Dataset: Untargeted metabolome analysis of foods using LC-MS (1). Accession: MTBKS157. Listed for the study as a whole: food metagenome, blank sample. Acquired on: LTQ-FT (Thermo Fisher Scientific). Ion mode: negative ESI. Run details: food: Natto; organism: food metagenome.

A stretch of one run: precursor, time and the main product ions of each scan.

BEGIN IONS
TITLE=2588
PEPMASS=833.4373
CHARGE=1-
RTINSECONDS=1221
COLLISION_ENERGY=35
351.0881 5
531.2284 4
627.4266 6
745.2739 5
771.3678 6
779.2758 4
785.4398 5
789.6116 4
797.4144 8
801.4785 4
812.7932 6
814.8709 7
815.4971 100
816.4570 9
END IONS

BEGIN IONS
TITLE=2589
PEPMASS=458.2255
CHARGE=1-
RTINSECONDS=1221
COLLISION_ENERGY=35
218.1400 2
327.2485 6
357.1981 16
384.3015 25
396.3300 9
414.2539 100
428.2762 13
439.3361 3
440.3767 18
END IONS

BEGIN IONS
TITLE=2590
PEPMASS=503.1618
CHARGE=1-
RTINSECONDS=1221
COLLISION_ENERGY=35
259.2226 7
341.1532 12
373.2525 11
383.2883 8
388.3065 10
443.0218 7
458.3758 16
459.4175 20
467.3116 7
472.3222 10
473.3661 12
484.2794 100
485.3646 79
486.3203 10
END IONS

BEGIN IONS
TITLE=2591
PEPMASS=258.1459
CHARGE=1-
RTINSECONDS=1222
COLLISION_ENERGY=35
88.0102 2
127.0410 4
129.9795 100
172.1432 3
185.1085 5
196.0957 11
197.1873 27
214.2328 5
240.1144 13
241.1401 42
END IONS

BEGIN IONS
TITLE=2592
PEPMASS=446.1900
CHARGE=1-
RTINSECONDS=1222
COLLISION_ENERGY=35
272.2365 2
315.1682 5
316.1923 12
317.2802 3
329.3257 2
330.3199 7
398.2165 10
401.3374 8
410.3102 7
415.2846 5
416.2594 4
427.2351 23
428.2541 100
END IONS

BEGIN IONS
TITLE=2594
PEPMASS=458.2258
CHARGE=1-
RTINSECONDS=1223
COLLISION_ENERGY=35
327.2052 7
357.3135 19
384.2589 22
396.3586 8
414.2299 100
428.3799 13
439.2990 3
440.3365 15
END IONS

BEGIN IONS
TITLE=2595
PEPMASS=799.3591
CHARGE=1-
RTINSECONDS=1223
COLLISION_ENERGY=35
440.3073 8
471.3469 5
538.4008 4
568.3128 23
569.4448 6
586.3329 100
587.4092 28
653.3895 12
654.4943 4
751.4922 5
769.4183 7
770.3957 4
781.3892 80
782.4105 40
END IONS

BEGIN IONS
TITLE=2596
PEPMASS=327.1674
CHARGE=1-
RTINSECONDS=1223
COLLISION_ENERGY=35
212.0309 100
238.1107 10
END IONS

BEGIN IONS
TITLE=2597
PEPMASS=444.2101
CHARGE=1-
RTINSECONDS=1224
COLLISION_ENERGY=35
127.9483 3
185.0901 9
238.1994 3
240.2419 7
258.1690 7
310.2855 10
315.3050 47
328.2738 100
329.2880 16
399.2083 4
413.2488 9
414.2917 6
425.2697 23
426.3156 40
END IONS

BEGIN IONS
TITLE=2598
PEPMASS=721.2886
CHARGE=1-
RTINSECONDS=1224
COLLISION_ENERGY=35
217.2258 21
322.8031 6
340.9156 55
383.1390 100
442.9900 34
502.5632 17
503.1991 51
583.2709 7
676.2768 8
677.3873 12
685.4796 12
699.8950 10
702.4527 68
703.4049 53
END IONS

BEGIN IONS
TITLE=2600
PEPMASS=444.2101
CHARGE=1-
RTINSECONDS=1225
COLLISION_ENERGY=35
185.1124 10
238.2064 4
240.1218 9
258.2055 9
310.2382 12
315.2253 64
328.2416 100
329.3057 17
399.2538 7
400.2813 4
413.2686 10
414.3571 8
425.2347 25
426.2391 53
END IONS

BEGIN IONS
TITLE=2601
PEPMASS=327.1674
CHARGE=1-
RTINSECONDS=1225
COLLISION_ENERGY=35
212.1514 100
238.0673 13
END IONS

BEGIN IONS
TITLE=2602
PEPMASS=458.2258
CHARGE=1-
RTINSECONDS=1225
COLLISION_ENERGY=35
218.1344 2
327.2562 7
357.2206 16
384.2534 29
396.2866 7
414.2883 100
428.2776 15
439.5039 3
440.3770 16
END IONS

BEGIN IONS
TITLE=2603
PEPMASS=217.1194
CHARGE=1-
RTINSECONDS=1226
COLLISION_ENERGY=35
187.0801 100
199.0605 2
END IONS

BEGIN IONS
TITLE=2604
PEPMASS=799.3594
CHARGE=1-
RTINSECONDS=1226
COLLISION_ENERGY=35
440.2924 7
471.2881 6
538.3827 4
568.3209 24
569.3074 10
586.3239 100
587.3801 31
653.3907 12
654.4539 5
751.4307 6
769.4677 7
770.5040 5
781.4192 76
782.4158 46
END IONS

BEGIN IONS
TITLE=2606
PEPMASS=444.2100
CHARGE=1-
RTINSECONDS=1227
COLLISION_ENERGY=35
128.0141 6
185.1157 16
238.1057 5
240.1726 14
258.2177 12
310.2424 8
315.1843 100
328.2493 76
329.2894 9
400.2998 5
413.3124 12
414.3847 9
425.2975 24
426.3102 62
END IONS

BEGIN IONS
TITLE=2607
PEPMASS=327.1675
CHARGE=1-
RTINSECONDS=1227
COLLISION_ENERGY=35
212.0685 100
238.0689 6
END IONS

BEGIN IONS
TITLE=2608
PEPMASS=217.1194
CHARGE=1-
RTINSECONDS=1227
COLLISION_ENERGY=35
187.0510 100
END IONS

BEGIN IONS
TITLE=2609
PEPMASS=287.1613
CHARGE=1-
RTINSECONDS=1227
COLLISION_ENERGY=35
213.2584 3
242.2276 2
257.1432 100
END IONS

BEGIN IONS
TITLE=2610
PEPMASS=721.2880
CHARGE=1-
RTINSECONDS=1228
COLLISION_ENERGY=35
217.1183 15
341.0873 52
383.2457 100
413.0484 9
442.9409 45
485.0650 7
503.0692 46
623.4562 8
676.4973 5
677.3996 7
690.6667 6
702.3439 66
703.3528 70
704.4069 5
END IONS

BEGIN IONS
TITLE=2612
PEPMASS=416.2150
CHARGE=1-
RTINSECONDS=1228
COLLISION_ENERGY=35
297.2696 8
315.2248 17
372.2486 100
END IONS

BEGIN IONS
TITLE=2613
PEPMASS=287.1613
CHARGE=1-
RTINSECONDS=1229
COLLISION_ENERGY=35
200.1825 2
213.1349 4
242.2994 3
257.1555 100
END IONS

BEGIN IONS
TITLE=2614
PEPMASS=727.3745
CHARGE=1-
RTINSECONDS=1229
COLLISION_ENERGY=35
535.3508 2
553.3105 3
571.4266 2
665.4398 65
683.4756 75
708.3624 4
709.3870 100
END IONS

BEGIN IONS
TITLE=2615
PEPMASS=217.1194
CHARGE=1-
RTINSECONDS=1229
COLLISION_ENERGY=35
187.0759 100
199.1545 2
END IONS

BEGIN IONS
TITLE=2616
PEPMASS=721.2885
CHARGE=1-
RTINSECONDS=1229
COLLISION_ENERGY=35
217.1909 19
341.0949 49
383.2648 100
413.1328 13
442.9397 49
485.1451 7
502.4532 5
503.1769 45
623.3806 5
676.4146 7
677.3660 7
685.4868 6
702.4337 71
703.3813 58
END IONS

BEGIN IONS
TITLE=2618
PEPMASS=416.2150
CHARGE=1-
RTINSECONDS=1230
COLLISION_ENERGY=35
297.1702 10
315.2983 17
372.2597 100
398.2281 2
END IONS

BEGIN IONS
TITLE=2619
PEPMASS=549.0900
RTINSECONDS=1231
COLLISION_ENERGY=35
211.0070 7
305.0833 10
323.0533 28
437.1088 100
503.1191 7
530.2078 5
531.2288 4
END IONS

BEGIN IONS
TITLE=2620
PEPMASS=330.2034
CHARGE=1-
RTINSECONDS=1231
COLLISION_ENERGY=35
229.1292 7
286.1989 100
312.2368 2
END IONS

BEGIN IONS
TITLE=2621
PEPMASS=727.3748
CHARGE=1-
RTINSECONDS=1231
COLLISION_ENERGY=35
455.4165 2
535.3758 3
553.4063 2
571.4818 4
665.4457 67
683.4216 74
709.3601 100
END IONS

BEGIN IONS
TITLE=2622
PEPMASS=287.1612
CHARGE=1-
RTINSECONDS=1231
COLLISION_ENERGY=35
200.1852 2
211.2178 2
213.2374 3
242.1625 3
257.1584 100
END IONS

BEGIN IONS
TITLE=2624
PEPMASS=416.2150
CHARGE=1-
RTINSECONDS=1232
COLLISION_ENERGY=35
297.2987 9
315.2335 16
372.2450 100
398.2861 2
END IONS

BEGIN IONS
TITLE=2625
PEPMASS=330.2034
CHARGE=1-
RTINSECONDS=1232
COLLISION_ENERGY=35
229.2805 6
286.1935 100
END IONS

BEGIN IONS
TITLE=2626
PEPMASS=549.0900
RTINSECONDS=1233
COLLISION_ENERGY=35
211.0506 5
305.0952 10
323.0754 24
437.1234 100
502.9819 9
530.3514 4
531.2617 4
END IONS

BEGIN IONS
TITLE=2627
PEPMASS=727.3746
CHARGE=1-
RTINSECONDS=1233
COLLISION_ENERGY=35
455.4210 2
535.3758 4
571.3889 3
665.4083 72
683.4297 77
709.3714 100
END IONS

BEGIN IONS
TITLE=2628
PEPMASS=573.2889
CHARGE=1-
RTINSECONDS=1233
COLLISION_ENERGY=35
511.3723 4
555.2734 100
556.2545 4
END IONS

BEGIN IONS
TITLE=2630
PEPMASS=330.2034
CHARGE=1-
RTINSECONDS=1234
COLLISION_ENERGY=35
229.2679 7
286.2227 100
END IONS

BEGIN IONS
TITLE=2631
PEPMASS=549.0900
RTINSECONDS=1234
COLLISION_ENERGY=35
211.0512 5
305.1203 9
323.1503 22
437.1079 100
503.0119 10
530.2410 5
531.3740 5
END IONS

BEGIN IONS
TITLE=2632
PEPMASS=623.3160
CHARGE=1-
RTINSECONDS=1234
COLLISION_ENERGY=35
339.3339 2
340.2816 3
450.3734 2
468.3107 31
486.4330 3
494.4346 6
507.3641 5
561.4770 5
604.5106 8
605.4258 100
606.4160 2
END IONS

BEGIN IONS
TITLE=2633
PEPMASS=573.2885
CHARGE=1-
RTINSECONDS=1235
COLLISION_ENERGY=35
217.1905 2
511.4308 4
529.3636 2
537.2856 3
554.5985 15
555.3665 100
556.4311 3
END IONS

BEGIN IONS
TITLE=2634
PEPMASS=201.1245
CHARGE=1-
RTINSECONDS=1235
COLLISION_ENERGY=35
87.8902 100
129.1009 3
129.9814 3
157.1275 71
183.0101 12
END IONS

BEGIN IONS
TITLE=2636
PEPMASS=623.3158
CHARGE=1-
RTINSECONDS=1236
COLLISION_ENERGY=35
340.2722 2
424.3799 2
450.3493 4
468.4121 40
486.3810 3
494.4365 6
507.3155 4
561.4857 6
604.3528 7
605.3632 100
END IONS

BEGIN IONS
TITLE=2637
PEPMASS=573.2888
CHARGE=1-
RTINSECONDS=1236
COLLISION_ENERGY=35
511.2947 5
555.2757 100
556.2254 4
END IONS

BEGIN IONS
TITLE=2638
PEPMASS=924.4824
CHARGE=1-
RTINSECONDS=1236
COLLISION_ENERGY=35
637.4042 3
862.5353 5
880.4953 100
906.4954 3
END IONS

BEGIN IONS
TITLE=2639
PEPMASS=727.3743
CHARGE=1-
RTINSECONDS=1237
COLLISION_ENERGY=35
535.3672 3
571.4337 4
665.4351 59
666.4544 22
683.4634 72
684.4424 24
709.3904 100
710.3791 32
END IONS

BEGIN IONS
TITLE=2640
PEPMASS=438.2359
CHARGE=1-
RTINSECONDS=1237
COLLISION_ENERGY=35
198.1170 5
224.0956 4
242.1427 10
420.3068 100
421.2469 7
END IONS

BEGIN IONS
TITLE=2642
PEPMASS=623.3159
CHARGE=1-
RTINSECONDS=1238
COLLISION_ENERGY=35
339.2241 3
340.3162 2
450.3251 3
468.3865 38
486.3683 3
494.4036 7
561.3707 4
605.3560 100
END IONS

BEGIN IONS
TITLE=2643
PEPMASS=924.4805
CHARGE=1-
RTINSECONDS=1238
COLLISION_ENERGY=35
637.4815 4
862.5449 5
880.4772 100
906.3419 3
END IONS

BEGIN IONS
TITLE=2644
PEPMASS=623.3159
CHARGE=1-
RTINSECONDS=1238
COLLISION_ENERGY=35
339.2675 2
340.3779 2
424.3761 2
450.3495 3
468.3107 43
469.4401 15
486.3308 4
494.3224 7
561.5081 5
562.4215 2
605.3791 100
606.4097 42
END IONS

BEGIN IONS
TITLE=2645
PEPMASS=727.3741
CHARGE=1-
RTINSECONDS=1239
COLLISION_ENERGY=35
455.4276 2
535.3624 2
571.3307 4
665.4363 60
666.4028 25
683.4766 81
684.4487 23
709.3901 100
710.3931 37
END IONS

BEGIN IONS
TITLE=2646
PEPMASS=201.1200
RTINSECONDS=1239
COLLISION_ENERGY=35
87.9013 100
128.9996 2
129.9346 3
140.1229 2
157.1148 68
183.1027 9
END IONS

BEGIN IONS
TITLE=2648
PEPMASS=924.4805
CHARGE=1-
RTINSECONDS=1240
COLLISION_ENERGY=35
637.4755 4
862.4791 5
880.4412 100
END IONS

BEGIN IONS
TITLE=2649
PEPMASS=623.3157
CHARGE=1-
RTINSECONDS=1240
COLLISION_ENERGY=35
339.2769 3
340.2612 2
450.3805 4
468.3140 43
469.4274 9
486.3626 4
494.3754 5
561.4900 4
605.3967 100
606.3375 30
END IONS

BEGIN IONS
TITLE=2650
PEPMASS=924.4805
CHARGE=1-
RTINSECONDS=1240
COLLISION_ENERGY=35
637.4926 2
638.4432 3
862.5394 3
863.5655 5
880.5004 50
881.5101 100
907.4418 3
END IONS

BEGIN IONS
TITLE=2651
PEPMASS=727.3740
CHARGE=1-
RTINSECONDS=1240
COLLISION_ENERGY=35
455.3746 2
535.3321 3
571.3102 3
665.4324 54
666.4233 26
683.4498 73
684.4453 24
709.3869 100
710.3931 35
END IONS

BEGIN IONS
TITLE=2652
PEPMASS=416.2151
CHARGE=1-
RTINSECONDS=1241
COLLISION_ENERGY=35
240.1474 3
297.2086 9
312.1771 7
315.2189 16
316.2986 3
330.1502 8
355.2473 3
369.3318 4
372.2714 100
373.3354 22
386.3164 17
387.3481 9
398.3072 7
399.3103 28
END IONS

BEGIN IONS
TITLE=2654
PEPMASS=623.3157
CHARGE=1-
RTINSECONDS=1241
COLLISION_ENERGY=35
339.2590 3
340.2649 2
450.3484 3
468.3509 41
469.3782 9
486.3911 3
494.2987 6
495.4338 2
561.3887 5
605.4094 100
606.3625 31
END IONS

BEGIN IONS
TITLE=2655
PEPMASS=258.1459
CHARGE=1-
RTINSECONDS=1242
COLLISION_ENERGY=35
127.0103 4
129.9639 100
184.9789 2
196.0972 9
197.0999 25
214.1800 8
240.2731 14
241.1275 38
END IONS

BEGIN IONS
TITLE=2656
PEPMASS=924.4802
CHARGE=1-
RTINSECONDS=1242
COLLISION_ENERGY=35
637.2607 2
638.4945 3
863.5284 6
880.6954 40
881.6274 100
907.4218 3
END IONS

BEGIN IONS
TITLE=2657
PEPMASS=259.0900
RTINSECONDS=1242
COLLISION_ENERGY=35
87.9911 3
126.9997 2
128.0565 20
130.0340 100
130.9967 7
181.0188 97
196.1646 7
197.2088 19
198.1602 4
214.1152 5
215.1713 10
240.3042 9
241.1296 70
242.1627 5
END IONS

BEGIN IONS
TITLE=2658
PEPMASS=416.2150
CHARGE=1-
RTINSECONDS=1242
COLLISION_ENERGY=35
240.1265 4
297.2147 8
312.2487 9
315.1875 17
330.2770 10
355.2716 5
368.3445 3
369.2830 6
372.2840 100
373.2728 21
386.2997 26
387.2916 16
398.2462 10
399.3192 41
END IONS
